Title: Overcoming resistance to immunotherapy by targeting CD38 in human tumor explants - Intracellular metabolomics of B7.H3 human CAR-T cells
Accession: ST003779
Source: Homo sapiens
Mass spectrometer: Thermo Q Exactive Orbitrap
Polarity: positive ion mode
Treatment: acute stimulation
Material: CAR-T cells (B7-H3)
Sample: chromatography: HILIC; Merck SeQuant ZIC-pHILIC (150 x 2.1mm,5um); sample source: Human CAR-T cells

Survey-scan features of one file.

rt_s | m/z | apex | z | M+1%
1068 | 711.757 | 4.2e5 | - | -
1068 | 770.312 | 2.6e5 | - | -
1068 | 815.749 | 2.6e5 | - | -
1069 | 928.759 | 1.5e6 | - | -
1069 | 853.794 | 1.5e6 | - | -
1069 | 769.812 | 1.3e6 | - | -
1069 | 866.761 | 1.3e6 | - | -
1069 | 811.804 | 1.1e6 | - | -
1069 | 634.820 | 7.6e5 | - | -
1069 | 950.739 | 7.6e5 | - | -
1069 | 612.838 | 6.9e5 | - | -
1069 | 169.980 | 6.4e5 | - | -
1069 | 910.722 | 6.3e5 | - | -
1069 | 729.794 | 6.2e5 | - | -
1069 | 561.829 | 6.0e5 | - | -
1069 | 886.765 | 5.9e5 | - | -
1069 | 699.796 | 5.8e5 | 1 | 63
1069 | 297.922 | 5.6e5 | - | -
1069 | 465.887 | 5.2e5 | - | -
1069 | 897.758 | 5.2e5 | - | -
1069 | 656.802 | 4.5e5 | - | -
1069 | 678.771 | 4.5e5 | - | -
1069 | 751.774 | 4.1e5 | - | -
1069 | 504.850 | 4.0e5 | - | -
1069 | 292.876 | 3.6e5 | - | -
1069 | 528.888 | 3.3e5 | - | -
1069 | 718.834 | 3.1e5 | - | -
1069 | 497.856 | 3.1e5 | - | -
1069 | 793.765 | 2.8e5 | - | -
1069 | 302.905 | 2.7e5 | - | -
1069 | 70.316 | 2.7e5 | - | -
1069 | 695.850 | 2.7e5 | - | -
1069 | 73.196 | 2.6e5 | - | -
1069 | 72.757 | 2.5e5 | - | -
1069 | 75.201 | 2.5e5 | - | -
1071 | 826.740 | 1.7e6 | - | -
1071 | 844.776 | 1.7e6 | 1 | 17
1071 | 864.785 | 9.5e5 | - | -
1071 | 665.820 | 8.6e5 | - | -
1071 | 623.829 | 7.2e5 | - | -
1071 | 625.788 | 7.1e5 | - | -
1071 | 404.887 | 6.8e5 | - | -
1071 | 541.820 | 6.7e5 | - | -
1071 | 954.685 | 6.7e5 | - | -
1071 | 917.766 | 6.2e5 | - | -
1071 | 866.728 | 5.9e5 | - | -
1071 | 771.784 | 5.5e5 | - | -
1071 | 855.765 | 4.8e5 | - | -
1071 | 603.820 | 4.3e5 | - | -
1071 | 539.848 | 4.0e5 | - | -
1071 | 731.753 | 4.0e5 | - | -
1071 | 253.932 | 3.9e5 | - | -
1071 | 823.295 | 3.8e5 | - | -
1071 | 209.973 | 3.0e5 | - | -
1071 | 488.952 | 2.8e5 | - | -
1071 | 442.876 | 2.4e5 | - | -
1072 | 128.993 | 1.5e6 | - | -
1072 | 105.042 | 1.3e6 | - | -
1072 | 707.811 | 1.0e6 | - | -
1072 | 403.886 | 9.0e5 | - | -
1072 | 842.802 | 6.4e5 | - | -
1072 | 442.901 | 4.5e5 | - | -
1072 | 888.741 | 3.5e5 | 1 | 76
1072 | 84.964 | 3.3e5 | - | -
1073 | 342.886 | 1.8e6 | - | -
1073 | 274.936 | 1.2e6 | - | -
1073 | 727.821 | 1.1e6 | - | -
1073 | 833.785 | 1.0e6 | - | -
1073 | 581.839 | 9.5e5 | - | -
1073 | 643.838 | 9.1e5 | - | -
1073 | 234.928 | 8.4e5 | - | -
1073 | 823.797 | 7.4e5 | - | -
1073 | 593.833 | 7.1e5 | 1 | 60
1073 | 106.972 | 7.1e5 | - | -
1073 | 170.950 | 6.7e5 | - | -
1073 | 317.916 | 4.4e5 | - | -
1073 | 488.869 | 4.4e5 | - | -
1073 | 781.304 | 4.0e5 | - | -
1073 | 824.765 | 3.7e5 | - | -
1073 | 532.834 | 3.7e5 | - | -
1073 | 235.013 | 3.5e5 | - | -
1073 | 357.909 | 3.5e5 | - | -
1073 | 848.719 | 3.3e5 | - | -
1073 | 275.032 | 3.2e5 | - | -
1073 | 142.967 | 2.8e5 | - | -
1073 | 834.287 | 2.8e5 | - | -
1073 | 926.786 | 2.7e5 | - | -
1073 | 210.943 | 2.6e5 | - | -
1074 | 694.848 | 2.3e6 | - | -
1074 | 968.777 | 1.9e6 | - | -
1074 | 610.865 | 1.7e6 | - | -
1074 | 778.830 | 1.3e6 | - | -
1074 | 749.802 | 1.3e6 | - | -
1074 | 464.859 | 1.0e6 | - | -
1074 | 696.820 | 1.0e6 | - | -
1074 | 802.784 | 9.5e5 | - | -
1074 | 895.785 | 9.0e5 | - | -
1074 | 487.868 | 6.9e5 | - | -
1074 | 758.820 | 6.9e5 | - | -
1074 | 875.776 | 6.7e5 | - | -
1074 | 990.759 | 6.5e5 | - | -
1074 | 813.776 | 5.9e5 | - | -
1074 | 615.814 | 5.9e5 | 1 | 59
1074 | 946.794 | 5.8e5 | - | -
1074 | 292.921 | 5.3e5 | - | -
1074 | 104.008 | 4.7e5 | - | -
1074 | 687.802 | 4.7e5 | - | -
1074 | 359.896 | 4.2e5 | - | -
1074 | 527.887 | 4.1e5 | - | -
1074 | 583.811 | 3.8e5 | - | -
1074 | 740.784 | 3.7e5 | - | -
1074 | 645.811 | 3.6e5 | - | -
1074 | 709.784 | 3.3e5 | - | -
1074 | 381.904 | 3.2e5 | - | -
1074 | 186.957 | 3.2e5 | - | -
1074 | 72.758 | 2.8e5 | - | -
1074 | 75.200 | 2.6e5 | - | -
1074 | 254.933 | 2.4e5 | - | -
1075 | 466.842 | 1.0e6 | - | -
1075 | 499.828 | 9.5e5 | - | -
1076 | 571.851 | 8.0e5 | 1 | 54
1076 | 593.807 | 4.7e5 | - | -
1076 | 435.855 | 3.7e5 | - | -
1076 | 477.847 | 3.3e5 | - | -
1076 | 234.823 | 3.1e5 | - | -
1076 | 484.896 | 3.1e5 | - | -
1076 | 812.305 | 2.8e5 | - | -
1076 | 466.887 | 2.5e5 | - | -
1077 | 128.915 | 1.4e6 | - | -
1077 | 128.970 | 9.4e5 | - | -
1077 | 717.833 | 7.7e5 | - | -
1077 | 274.923 | 7.4e5 | - | -
1077 | 526.832 | 6.3e5 | - | -
1077 | 784.736 | 2.8e5 | - | -
1077 | 611.868 | 2.7e5 | - | -
1079 | 718.802 | 7.2e5 | - | -
1079 | 862.811 | 6.0e5 | - | -
1079 | 572.806 | 5.0e5 | - | -
1079 | 274.890 | 4.1e5 | - | -
1079 | 248.931 | 3.4e5 | - | -
1079 | 667.793 | 2.9e5 | - | -
1080 | 601.848 | 5.7e5 | - | -
1080 | 442.875 | 2.7e5 | - | -
1080 | 378.880 | 2.5e5 | - | -
1082 | 166.975 | 3.1e5 | - | -
1083 | 234.077 | 1.9e6 | - | -
1083 | 234.933 | 4.1e5 | - | -
1086 | 128.962 | 8.2e5 | - | -
1086 | 128.993 | 7.7e5 | - | -
1086 | 286.928 | 3.1e5 | - | -
1087 | 83.060 | 1.1e6 | - | -
1087 | 180.964 | 6.9e5 | - | -
1088 | 140.972 | 5.4e5 | - | -
1091 | 396.849 | 1.7e6 | 1 | 6
1091 | 462.821 | 1.1e6 | 1 | 5
1091 | 334.874 | 7.7e5 | - | -
1091 | 502.813 | 6.2e5 | - | -
1091 | 418.857 | 5.8e5 | - | -
1091 | 224.913 | 5.5e5 | - | -
1091 | 440.839 | 5.2e5 | - | -
1091 | 568.785 | 4.9e5 | - | -
1091 | 268.902 | 4.8e5 | - | -
1091 | 252.890 | 4.5e5 | - | -
1091 | 524.821 | 2.9e5 | - | -
1091 | 128.913 | 2.8e5 | - | -
1091 | 546.804 | 2.6e5 | - | -
1091 | 586.822 | 2.6e5 | - | -
1091 | 670.804 | 2.6e5 | - | -
1093 | 292.882 | 3.8e5 | - | -
1093 | 502.839 | 3.4e5 | - | -
1093 | 480.857 | 3.3e5 | - | -
1093 | 312.892 | 3.0e5 | - | -
1096 | 584.759 | 2.7e5 | - | -
1096 | 186.918 | 2.6e5 | - | -
1097 | 78.956 | 2.1e6 | - | -
1097 | 478.795 | 4.9e5 | - | -
1097 | 518.788 | 3.0e5 | - | -
1098 | 266.866 | 2.2e6 | 1 | 3
1098 | 306.858 | 1.6e6 | - | -
1098 | 412.823 | 7.0e5 | - | -
1098 | 350.848 | 2.8e5 | - | -
1101 | 200.894 | 9.6e5 | - | -
1102 | 372.830 | 9.0e5 | - | -
1102 | 494.769 | 3.9e5 | - | -
1103 | 250.051 | 2.4e6 | 1 | 8
1103 | 282.840 | 9.1e5 | - | -
1103 | 322.832 | 7.8e5 | - | -
1103 | 388.804 | 5.6e5 | - | -
1103 | 428.797 | 4.6e5 | - | -
1103 | 178.874 | 4.0e5 | - | -
1103 | 510.743 | 2.5e5 | - | -
1103 | 216.868 | 2.4e5 | - | -
1104 | 176.876 | 1.5e6 | - | -
1104 | 210.089 | 4.2e5 | 1 | 12
1105 | 94.930 | 1.6e6 | - | -
1105 | 83.061 | 1.2e6 | - | -
1105 | 88.076 | 1.1e6 | - | -
1105 | 74.097 | 5.0e5 | - | -
1105 | 96.928 | 2.4e5 | - | -
1109 | 277.095 | 2.5e5 | - | -
